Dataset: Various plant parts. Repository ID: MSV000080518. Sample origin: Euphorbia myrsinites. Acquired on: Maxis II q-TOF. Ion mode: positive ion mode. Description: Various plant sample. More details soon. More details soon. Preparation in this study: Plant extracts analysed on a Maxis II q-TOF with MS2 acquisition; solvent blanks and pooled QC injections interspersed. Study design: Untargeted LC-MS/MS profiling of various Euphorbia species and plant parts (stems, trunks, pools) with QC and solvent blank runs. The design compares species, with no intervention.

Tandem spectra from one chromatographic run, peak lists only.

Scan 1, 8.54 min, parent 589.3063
293.1587(100); 263.1467(46); 265.1624(42); 311.1688(31); 381.2120(26); 353.1796(21); 251.1466(20); 235.1507(17); 283.1729(15); 223.1507(12); 275.1465(12); 281.1570(11); 247.1510(11); 173.0982(10)

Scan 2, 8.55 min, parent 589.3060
293.1586(100); 263.1465(37); 265.1623(34); 311.1682(23); 381.2117(19); 251.1463(17); 353.1794(16); 235.1507(14); 283.1733(13); 223.1506(10); 247.1510(10); 275.1461(10); 281.1567(10); 173.0984(9)

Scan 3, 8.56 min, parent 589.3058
293.1588(100); 263.1466(36); 265.1622(33); 311.1684(23); 381.2117(19); 353.1796(15); 251.1461(15); 235.1508(14); 283.1722(13); 223.1510(10); 281.1573(10); 275.1462(9); 247.1508(9); 173.0986(9)

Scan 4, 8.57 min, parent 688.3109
295.1698(100); 124.0405(66); 267.1785(61); 418.2031(49); 688.3151(48); 133.1008(32); 237.1659(29); 265.1608(28); 105.0336(25); 253.1596(24); 195.1205(21); 600.2747(20); 313.1877(15); 277.1599(13)

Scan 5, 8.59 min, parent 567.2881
297.1878(100); 279.1778(57); 105.0340(52); 269.1929(35); 239.1456(32); 251.1854(28); 298.1938(22); 209.1340(21); 241.1266(14); 315.1997(11); 255.1427(11); 237.1311(11); 419.2279(10); 211.1128(10)

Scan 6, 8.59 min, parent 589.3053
293.1577(100); 263.1461(43); 265.1616(38); 311.1674(26); 381.2106(21); 251.1461(20); 353.1793(18); 235.1504(17); 283.1731(16); 223.1504(13); 247.1500(12); 173.0982(11); 275.1463(11); 281.1565(11)

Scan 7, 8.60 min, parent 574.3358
311.1677(100); 329.1779(27); 283.1719(21); 293.1567(18); 265.1616(13); 312.1718(12); 151.1126(7); 371.1886(6); 253.1217(6); 271.1353(5); 353.1804(5); 235.1121(4); 251.1041(4); 123.0816(4)

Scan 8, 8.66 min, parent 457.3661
439.3610(100); 457.3713(84); 440.3657(24); 427.3615(20); 421.3511(17); 109.1015(11); 189.1652(8); 177.1649(8); 203.1808(7); 187.1506(7); 273.2237(6); 201.1664(6); 422.3550(5); 215.1825(5)

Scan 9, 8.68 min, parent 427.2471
279.1758(100); 251.1823(59); 427.2497(58); 297.1854(29); 223.1514(17); 339.1983(14); 280.1794(12); 237.1661(12); 209.1346(10); 173.1337(10); 269.1934(9); 261.1703(8); 311.2032(8); 293.1936(7)

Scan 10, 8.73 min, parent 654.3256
295.1727(100); 124.0402(83); 267.1760(64); 418.2058(54); 195.1185(49); 237.1665(39); 253.1594(29); 265.1599(28); 654.3294(23); 133.1025(23); 506.2518(22); 88.0764(21); 225.1288(20); 106.0320(15)

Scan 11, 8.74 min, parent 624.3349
459.2415(100); 163.0755(29); 265.1584(26); 460.2449(17); 223.1015(15); 311.1656(15); 293.1535(10); 195.1183(10); 283.1723(10); 175.1094(9); 251.1297(8); 249.1656(8); 203.1096(7); 371.1873(6)

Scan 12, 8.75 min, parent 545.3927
545.3949(100); 379.1702(29); 142.0820(27); 173.0986(25); 175.1147(24); 253.1483(24); 145.1015(22); 149.0984(21); 186.1097(21); 88.0785(20); 121.1016(20); 147.1229(16); 149.1072(16); 165.0670(16)

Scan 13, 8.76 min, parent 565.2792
295.1707(100); 267.1748(53); 237.1645(36); 253.1602(33); 313.1825(27); 265.1611(26); 133.1017(24); 177.1288(24); 565.2833(21); 277.1609(21); 105.0338(16); 225.1626(14); 195.1197(13); 235.1525(12)

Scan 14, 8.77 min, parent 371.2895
182.1187(100); 200.1291(93); 242.1409(32); 155.1079(25); 164.1082(24); 136.1128(18); 312.2536(13); 354.2667(11); 201.1341(7); 183.1190(5); 182.1483(4); 243.1391(3); 313.1824(3); 371.2944(3)

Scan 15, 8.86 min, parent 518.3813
501.3601(100); 483.3483(65); 319.2274(22); 502.3615(22); 165.1287(20); 518.3845(20); 465.3392(18); 291.2316(13); 183.1433(10); 484.3522(10); 207.1404(9); 121.1029(8); 353.1707(8); 295.1663(7)

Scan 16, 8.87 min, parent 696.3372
277.1596(100); 307.1713(54); 295.1704(49); 265.1606(47); 247.1482(40); 249.1640(37); 235.1505(32); 124.0392(30); 506.2557(18); 337.1820(17); 636.3196(17); 233.1350(15); 259.1476(14); 400.1912(14)

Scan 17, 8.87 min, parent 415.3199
415.3228(100); 397.3127(42); 398.3161(8); 247.2079(6); 379.3024(6); 193.1594(5); 175.1476(5); 187.1496(3); 205.1585(2); 119.0871(2); 229.1982(2); 161.1328(2); 133.0999(2); 173.1340(2)

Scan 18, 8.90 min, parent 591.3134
295.1697(100); 267.1764(52); 253.1593(41); 237.1656(32); 313.1794(26); 265.1596(24); 133.1018(23); 195.1174(19); 293.1532(17); 311.1652(16); 285.1852(15); 225.1300(15); 355.1919(15); 277.1592(14)

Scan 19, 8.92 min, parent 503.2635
295.1705(100); 503.2673(47); 267.1757(45); 237.1655(22); 313.1812(21); 265.1595(20); 253.1603(20); 133.1015(19); 355.1921(18); 443.2455(15); 277.1590(14); 383.2231(12); 225.1278(10); 195.1175(10)

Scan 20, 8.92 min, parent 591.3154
295.1701(100); 267.1758(50); 253.1596(44); 237.1644(32); 133.1018(25); 313.1811(21); 195.1176(20); 265.1595(19); 355.1912(18); 277.1589(17); 285.1861(13); 225.1288(13); 211.1131(12); 225.1636(12)

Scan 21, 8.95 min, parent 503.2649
295.1716(100); 503.2657(54); 267.1751(45); 313.1806(24); 237.1641(23); 355.1914(22); 265.1606(19); 133.1009(17); 253.1602(17); 443.2461(15); 277.1595(15); 383.2231(14); 296.1742(11); 225.1283(8)

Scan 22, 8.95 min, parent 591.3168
295.1713(100); 267.1760(51); 253.1597(44); 133.1016(31); 237.1644(30); 313.1811(25); 195.1175(21); 355.1924(20); 265.1591(19); 277.1593(19); 285.1858(15); 296.1747(14); 225.1277(13); 211.1122(12)

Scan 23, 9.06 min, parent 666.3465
265.1583(100); 283.1710(41); 311.1657(37); 293.1549(37); 589.2977(36); 325.1827(28); 223.1481(23); 237.1621(22); 266.1635(14); 195.1173(13); 241.1548(10); 529.2947(10); 255.1782(10); 413.2357(10)

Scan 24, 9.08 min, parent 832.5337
301.2160(100); 245.1535(42); 347.1877(30); 227.1437(21); 217.1586(15); 302.2224(10); 161.0959(7); 123.0817(6); 203.1424(6); 123.0444(5); 151.1111(4); 209.1339(4); 203.1069(3); 246.1547(3)

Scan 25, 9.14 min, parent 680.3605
175.1116(100); 245.1535(51); 293.1528(25); 543.2952(25); 311.1627(22); 483.2742(18); 265.1625(14); 353.1725(10); 381.2031(10); 455.2443(9); 176.1148(9); 283.1707(8); 395.2196(8); 259.1724(8)

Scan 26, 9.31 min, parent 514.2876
313.1788(100); 314.1808(49); 514.2858(35); 295.1691(26); 123.0794(14); 251.1419(13); 296.1700(10); 267.1735(10); 249.1622(7); 293.1505(7); 277.1574(7); 207.1163(5); 252.1473(5); 225.1258(5)

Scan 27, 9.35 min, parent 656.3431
277.1571(100); 173.0953(98); 265.1563(71); 295.1667(63); 337.1793(46); 247.1476(43); 235.1460(26); 443.2422(25); 249.1631(25); 175.1111(21); 355.1885(17); 307.1679(17); 223.1503(15); 313.1813(14)

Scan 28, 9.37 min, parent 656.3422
277.1570(100); 173.0952(89); 265.1572(84); 295.1687(80); 247.1480(57); 337.1772(56); 249.1613(28); 443.2404(28); 307.1724(26); 175.1114(26); 235.1463(21); 248.1539(17); 335.2032(16); 223.1468(15)

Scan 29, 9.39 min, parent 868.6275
313.1796(100); 295.1683(29); 336.3237(20); 331.1913(12); 314.1831(11); 142.1580(10); 499.3044(10); 267.1742(9); 210.1841(8); 352.3212(7); 151.1128(7); 335.2952(6); 285.1840(5); 193.0885(5)

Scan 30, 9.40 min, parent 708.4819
313.1783(100); 295.1686(80); 228.1960(70); 151.1109(38); 277.1586(24); 267.1733(22); 445.2730(14); 229.1813(11); 253.1211(11); 314.1815(11); 211.1673(10); 463.2815(10); 225.1272(10); 175.1484(9)

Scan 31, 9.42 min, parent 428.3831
397.3095(100); 411.3183(75); 379.2962(62); 411.2787(57); 175.1456(44); 189.1651(44); 261.1791(43); 187.1511(39); 147.1174(37); 219.1729(34); 107.0861(32); 195.1215(32); 135.0784(29); 131.0832(28)

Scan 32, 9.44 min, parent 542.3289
357.1870(100); 295.1667(84); 267.1729(30); 313.1770(26); 525.2971(26); 293.1484(16); 311.1689(15); 265.1559(15); 207.1209(12); 283.1707(12); 253.1196(11); 329.1922(10); 296.1740(10); 356.1899(9)

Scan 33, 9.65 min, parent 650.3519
184.0731(100); 277.1584(62); 295.1667(31); 337.1807(24); 573.3071(20); 307.1685(20); 235.1468(20); 265.1565(20); 247.1481(18); 249.1670(13); 365.2074(11); 253.1578(10); 173.0957(10); 425.2365(8)

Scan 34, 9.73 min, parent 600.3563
313.1788(100); 178.0867(24); 314.1845(13); 295.1682(10); 211.1112(6); 161.0984(5); 267.1720(4); 195.1154(4); 277.1583(4); 311.1615(4); 217.1211(3); 251.1412(3); 171.0764(3); 163.1119(3)

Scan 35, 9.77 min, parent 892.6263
352.3210(100); 335.2933(22); 353.3230(13); 303.0440(2)

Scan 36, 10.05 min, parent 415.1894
293.1540(100); 263.1379(54); 105.0326(32); 397.3097(30); 235.1455(29); 131.0861(22); 225.1249(16); 119.0861(16); 294.1552(16); 265.1549(15); 415.1877(15); 173.1353(15); 95.0485(12); 187.1469(11)

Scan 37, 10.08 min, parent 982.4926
982.5021(100); 454.2225(55); 479.3438(6); 509.3284(5); 455.2337(5); 137.1016(5); 143.0829(4); 509.3206(4); 454.3050(4); 153.0893(3); 473.3470(3); 333.1425(3); 606.5088(2); 173.1145(2)

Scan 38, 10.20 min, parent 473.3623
473.3639(100); 439.3560(47); 457.3665(44); 189.1264(32); 455.3518(28); 421.3454(21); 161.1316(17); 147.1176(15); 456.3596(15); 189.1637(14); 437.3436(11); 149.1306(11); 109.1011(10); 203.1797(10)

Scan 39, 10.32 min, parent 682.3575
295.1680(100); 124.0376(61); 418.1988(39); 237.1634(34); 267.1699(32); 195.1149(22); 436.2093(21); 253.1569(20); 133.1006(19); 265.1556(18); 594.3016(17); 313.1739(15); 682.3547(14); 296.1725(13)

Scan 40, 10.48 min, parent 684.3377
293.1515(100); 381.2022(45); 265.1552(39); 263.1409(39); 311.1624(32); 529.2794(21); 283.1682(15); 441.2255(14); 251.1408(13); 173.0946(13); 121.0273(12); 235.1471(12); 431.1817(12); 247.1478(11)

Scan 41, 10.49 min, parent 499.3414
499.3397(100); 481.3257(85); 399.2849(61); 249.1460(18); 482.3304(16); 463.3165(13); 207.1046(12); 123.0793(11); 400.2916(10); 165.0914(7); 435.3263(7); 123.1151(7); 453.3376(6); 149.0943(6)

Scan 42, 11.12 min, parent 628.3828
88.0747(100); 313.1771(39); 412.3636(15); 295.1651(9); 394.3485(6); 267.1732(4); 411.3578(4); 396.3628(4); 413.3594(4); 195.1148(3); 89.0826(3); 430.3643(3); 158.1037(3); 431.3804(3)

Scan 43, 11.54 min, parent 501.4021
156.0651(100); 501.3973(75); 128.0696(60); 151.1108(47); 483.3839(33); 315.1911(33); 485.3608(31); 483.3496(29); 147.0423(28); 297.1803(25); 467.3553(24); 311.2023(22); 165.0568(16); 482.3698(14)

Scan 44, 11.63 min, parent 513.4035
513.4021(100); 284.1637(15); 326.1718(14); 299.1805(13); 461.3839(11); 495.3505(8); 186.0764(8); 344.1925(8); 435.3270(8); 329.1817(7); 479.3758(7); 313.1591(7); 461.3955(7); 345.1836(7)

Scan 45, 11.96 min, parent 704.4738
171.0642(100); 231.0840(34); 439.3546(33); 191.1793(11); 111.0428(9); 85.0279(8); 172.0673(5); 440.3582(5); 139.1112(5); 127.0397(4); 249.1836(4); 313.2757(4); 83.0481(4); 203.1793(4)

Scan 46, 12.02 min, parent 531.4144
313.2743(100); 497.3776(79); 295.1741(56); 259.1564(50); 481.3657(47); 217.1236(44); 218.1209(44); 241.1281(43); 421.3447(36); 496.3633(36); 252.1426(30); 495.3589(30); 167.1024(28); 147.1130(24)

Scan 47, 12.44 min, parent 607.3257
313.1786(100); 217.1212(33); 295.1697(17); 314.1809(11); 267.1734(7); 607.3199(5); 207.1147(5); 355.1867(5); 171.0780(4); 225.1250(4); 235.1329(4); 253.1179(4); 277.1569(3); 249.1651(3)

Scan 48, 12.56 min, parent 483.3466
483.3464(100); 465.3320(61); 165.1270(14); 466.3353(11); 465.4034(6); 319.2231(5); 207.1356(5); 343.2251(5); 221.1558(4); 191.1115(4); 425.3763(3); 123.1149(3); 175.1459(3); 291.2360(3)

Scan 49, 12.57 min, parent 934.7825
441.3708(100); 425.3769(36); 442.3730(24); 407.3641(12); 217.1932(10); 426.3796(9); 207.1721(7); 163.1470(6); 191.1787(6); 161.1318(4); 109.1008(4); 175.1472(4); 187.1481(3); 177.1641(3)

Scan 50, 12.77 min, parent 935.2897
441.3730(100); 425.3777(43); 442.3759(31); 426.3806(15); 247.2050(10); 443.3786(5); 259.2050(5); 229.1938(4); 241.1931(2); 407.3657(2); 427.3824(2)

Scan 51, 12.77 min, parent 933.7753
441.3722(100); 425.3774(53); 457.3670(15); 442.3754(14); 247.2037(14); 426.3799(8); 439.3565(7); 259.2045(7); 229.1946(7); 458.3691(5); 177.1630(4); 407.3655(4); 109.1009(4); 474.3938(3)

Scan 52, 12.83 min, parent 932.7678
441.3708(100); 457.3662(85); 425.3763(48); 439.3557(36); 474.3919(20); 458.3699(19); 177.1626(16); 442.3764(14); 247.2045(11); 195.1736(10); 440.3574(9); 189.1628(6); 426.3771(6); 229.1939(6)

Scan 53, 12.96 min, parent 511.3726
166.0493(100); 138.0538(17); 210.0746(14); 167.0529(6); 226.0699(5); 479.2832(4); 208.0584(4); 293.2776(3); 111.1159(3); 97.0996(3); 511.3754(2); 476.3325(2); 109.1001(2)

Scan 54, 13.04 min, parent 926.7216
455.3506(100); 437.3403(67); 472.3753(58); 205.1938(19); 456.3541(19); 419.3274(14); 438.3421(14); 473.3806(10); 203.1422(8); 233.1535(5); 229.1572(5); 203.1774(4); 233.1874(4); 149.1338(3)

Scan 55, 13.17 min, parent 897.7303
423.3590(100); 441.3692(82); 127.1105(31); 201.1628(26); 424.3650(17); 219.1729(16); 315.2675(13); 442.3737(13); 405.3477(12); 175.1475(11); 149.1301(11); 189.1636(11); 221.1878(10); 297.2560(10)

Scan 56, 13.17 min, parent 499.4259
499.4303(100); 229.1418(14); 311.2613(14); 465.3495(11); 483.3371(5); 439.3621(4); 240.0880(4); 483.3875(4); 241.1525(4); 313.2696(3); 151.1096(3); 227.1275(2); 109.0977(2); 109.1117(2)

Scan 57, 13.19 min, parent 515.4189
515.4139(100); 499.4185(52); 189.1624(47); 481.4032(34); 479.3637(32); 201.1618(32); 457.3585(32); 203.1422(26); 498.4095(23); 187.1456(21); 203.1769(18); 439.3622(18); 247.2052(18); 161.1320(17)

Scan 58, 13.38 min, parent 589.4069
177.0537(100); 589.4075(35); 313.1826(28); 295.1657(13); 178.0560(11); 314.1787(10); 313.2720(8); 293.1602(6); 145.0286(6); 314.2780(6); 263.1362(6); 297.1638(5); 267.1799(5); 81.0706(5)

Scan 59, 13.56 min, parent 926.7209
437.3399(100); 455.3502(93); 472.3764(81); 438.3421(18); 473.3792(17); 456.3517(16); 419.3284(6); 167.1048(5); 205.1957(4); 111.0799(2)

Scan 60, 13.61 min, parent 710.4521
710.4478(100); 520.3685(43); 519.3611(36); 579.3823(35); 507.3570(20); 533.3763(20); 441.3706(16); 508.3684(16); 534.3778(15); 223.1318(15); 423.3624(14); 580.3922(13); 335.2496(11); 223.1657(10)

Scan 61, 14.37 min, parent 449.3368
398.3526(100); 415.3517(31); 95.0865(23); 379.3314(22); 383.3206(20); 432.3877(19); 397.3404(12); 111.1160(12); 177.1301(11); 171.1202(10); 414.3225(9); 177.0511(9); 193.1181(8); 148.1205(8)

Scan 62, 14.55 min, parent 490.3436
473.3153(100); 417.2522(18); 474.3147(17); 361.1916(5); 418.2563(3)

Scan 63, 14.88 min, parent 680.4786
680.4736(100); 519.3605(32); 520.3600(13); 533.3759(13); 534.3836(8); 646.4724(7); 518.3796(5); 645.4664(5); 407.2706(4); 517.3787(4); 408.2780(3); 139.0364(3); 207.0924(3); 535.3546(3)

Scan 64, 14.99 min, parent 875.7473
411.3600(100); 393.3485(24); 429.3701(20); 412.3641(18); 447.3807(13); 383.3634(4); 394.3512(3); 430.3732(3); 173.1306(2); 448.3839(2); 159.1145(2)

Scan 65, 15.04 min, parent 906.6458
147.0430(100); 871.6047(34); 435.3246(30); 247.1688(23); 229.1579(20); 453.3354(19); 853.5986(15); 233.1881(11); 707.5485(11); 872.6147(10); 854.5923(6); 419.2745(6); 211.1486(6); 501.3892(6)

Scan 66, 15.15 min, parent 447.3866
411.3589(100); 393.3482(61); 429.3695(49); 412.3646(47); 430.3721(25); 413.3695(19); 394.3528(17); 397.3444(8); 383.3646(7); 173.1326(6); 157.0986(6); 95.0862(5); 159.1142(5); 175.1105(5)

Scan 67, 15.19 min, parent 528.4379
329.2447(100); 88.0746(62); 451.3518(58); 330.2449(15); 149.1303(11); 311.2296(11); 109.0994(8); 135.1151(7); 187.1489(6); 161.1333(6); 133.0995(6); 163.1459(6); 528.4401(6); 121.0983(5)

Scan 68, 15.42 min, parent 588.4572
213.0737(100); 177.0529(68); 88.0756(25); 399.2718(13); 269.1321(12); 325.1995(9); 313.2669(8); 455.3327(7); 195.0655(7); 145.0273(6); 214.0764(6); 285.2372(6); 407.3563(5); 257.2056(5)

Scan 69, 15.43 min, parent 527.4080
499.4106(100); 403.3551(25); 177.0521(24); 500.4115(19); 527.4033(12); 375.3561(10); 195.0652(9); 357.3509(5); 88.0730(4); 137.0588(4); 499.4810(3); 404.3607(3); 481.4087(3); 509.3882(3)

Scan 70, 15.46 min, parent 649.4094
295.1675(100); 151.1101(26); 267.1708(24); 277.1571(20); 313.1773(20); 296.1683(10); 177.0545(9); 239.1424(8); 253.1217(7); 463.2758(6); 211.1103(6); 237.1236(6); 225.1251(5); 249.1618(5)

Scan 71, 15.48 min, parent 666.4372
313.1763(100); 295.1666(99); 151.1097(53); 267.1731(29); 277.1585(16); 225.1250(12); 177.0528(12); 463.2859(11); 296.1682(10); 95.0478(9); 133.1010(8); 314.1766(7); 249.1613(7); 159.0782(6)

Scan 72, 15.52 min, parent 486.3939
469.3636(100); 437.3378(79); 455.3463(46); 205.1930(29); 419.3281(28); 470.3658(18); 438.3413(14); 203.1402(12); 233.1541(12); 229.1565(12); 456.3540(7); 191.1758(6); 149.1298(6); 273.1824(5)

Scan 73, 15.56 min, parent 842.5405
313.1763(100); 295.1678(29); 267.1739(16); 314.1793(14); 151.1101(8); 296.1692(5); 277.1567(4); 225.1263(4); 367.2090(4); 253.1162(4); 183.1061(3); 173.0994(3); 131.0815(3); 109.1017(3)

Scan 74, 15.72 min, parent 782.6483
340.3534(100); 484.3641(91); 466.3489(89); 606.5023(85); 341.3593(70); 608.4865(39); 748.6492(36); 467.3519(31); 442.3695(27); 622.5055(26); 342.3672(20); 607.5047(20); 730.6227(18); 640.5155(17)

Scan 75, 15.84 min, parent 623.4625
183.1003(100); 588.4092(42); 587.4048(35); 139.1116(13); 623.4598(7); 589.4158(7); 343.1901(6); 455.3515(6); 184.1039(5); 189.1601(5); 149.1278(5); 421.3448(5); 357.2034(4); 191.1783(4)

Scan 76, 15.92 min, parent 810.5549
313.1765(100); 295.1668(61); 267.1715(24); 151.1099(22); 279.2281(13); 573.3842(12); 314.1792(12); 225.1225(8); 277.1544(8); 555.3786(8); 253.1194(7); 296.1684(7); 277.2137(6); 285.1861(6)

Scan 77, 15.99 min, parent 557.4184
177.0540(100); 301.1769(91); 433.3624(90); 557.4160(57); 415.2788(55); 539.4029(55); 415.3549(38); 539.4604(27); 285.2364(24); 137.0590(23); 259.1661(22); 319.1887(19); 175.0736(19); 434.3727(14)

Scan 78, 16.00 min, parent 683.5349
308.1469(100); 494.3447(23); 364.2064(19); 309.1519(14); 227.1217(12); 262.1440(9); 382.2220(9); 290.1387(8); 326.1581(7); 216.1379(5); 420.2667(5); 606.4611(5); 95.0480(5); 239.1654(4)

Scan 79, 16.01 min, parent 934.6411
527.2961(100); 749.4191(97); 693.3580(72); 637.2953(58); 471.2335(58); 934.6336(52); 415.1735(44); 581.2333(35); 750.4231(25); 219.1725(23); 731.4077(21); 694.3620(18); 528.3000(18); 805.4843(17)

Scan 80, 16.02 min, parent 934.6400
749.4210(100); 527.2961(85); 693.3574(83); 934.6335(65); 637.2961(54); 471.2347(49); 415.1716(35); 581.2320(33); 750.4253(33); 805.4864(23); 731.4109(22); 694.3643(19); 219.1727(19); 583.3553(16)

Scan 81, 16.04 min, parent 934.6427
749.4221(100); 693.3594(67); 527.2968(64); 934.6354(63); 637.2968(46); 471.2352(34); 750.4237(32); 581.2322(27); 415.1728(25); 805.4827(24); 694.3615(20); 731.4086(18); 583.3596(15); 675.3452(14)

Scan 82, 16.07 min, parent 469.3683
437.3348(100); 438.3401(23); 469.3626(21); 455.3468(14); 419.3205(10); 167.1040(10); 453.3665(5); 111.0804(4); 231.2094(4); 109.1010(3); 107.0835(3); 273.1813(3); 229.1879(3); 379.3018(3)

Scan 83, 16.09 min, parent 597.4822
264.1211(100); 338.1933(30); 282.1294(29); 192.1380(12); 265.1213(9); 190.1208(7); 165.1253(4); 339.1961(4); 163.1118(3); 177.0497(3); 450.3151(2); 394.2494(2)

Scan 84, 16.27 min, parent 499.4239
423.3565(100); 499.4181(16); 191.1778(14); 203.1749(13); 109.1009(13); 405.3438(12); 423.4045(10); 447.4160(10); 449.3440(9); 217.1898(9); 215.0653(8); 185.0908(8); 395.3688(8); 281.2191(6)

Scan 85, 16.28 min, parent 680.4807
507.3602(100); 680.4764(77); 508.3645(46); 139.0373(16); 223.1278(15); 198.0495(11); 211.0555(11); 509.3650(10); 563.3893(9); 407.2761(9); 477.3461(7); 230.0423(5); 564.3791(5); 147.0445(5)

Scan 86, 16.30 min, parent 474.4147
201.1462(100); 313.2703(65); 439.3717(60); 440.3731(14); 202.1460(8); 314.2725(5); 127.1132(3); 365.3107(3); 457.3842(3); 177.1611(3); 239.2347(3); 474.4101(3); 163.1445(3); 145.1182(2)

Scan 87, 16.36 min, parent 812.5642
313.1769(100); 295.1661(36); 267.1722(13); 151.1113(8); 314.1773(8); 277.1598(7); 225.1260(6); 575.3925(5); 239.1014(5); 397.3987(4); 253.1200(4); 249.1632(4); 159.0775(3); 215.1401(3)

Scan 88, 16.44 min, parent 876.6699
147.0433(100); 417.2616(51); 435.2719(37); 271.2249(18); 425.3748(13); 253.2142(12); 418.2645(8); 148.0456(6); 165.0530(6); 436.2751(6); 399.2485(5); 426.3780(3); 235.2020(3); 119.0500(3)

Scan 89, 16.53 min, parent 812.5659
313.1789(100); 295.1685(35); 314.1822(13); 267.1727(12); 151.1110(10); 277.1569(7); 575.4072(5); 253.1216(5); 285.1840(4); 225.1249(4); 296.1715(4); 463.2811(3); 237.1257(3); 249.1639(2)

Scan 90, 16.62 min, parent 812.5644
313.1769(100); 295.1666(35); 151.1089(15); 314.1826(14); 267.1707(10); 575.3990(5); 277.1512(4); 296.1700(4); 225.1251(4); 285.1838(4); 255.1451(3); 155.1039(3); 163.1104(3); 251.1425(3)

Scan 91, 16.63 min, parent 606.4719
177.0534(100); 195.0636(38); 527.4413(15); 555.4363(10); 145.0272(9); 137.0586(7); 178.0562(6); 431.3828(5); 301.1769(5); 109.0994(3); 528.4418(3); 175.0734(2); 556.4396(2); 95.0844(2)
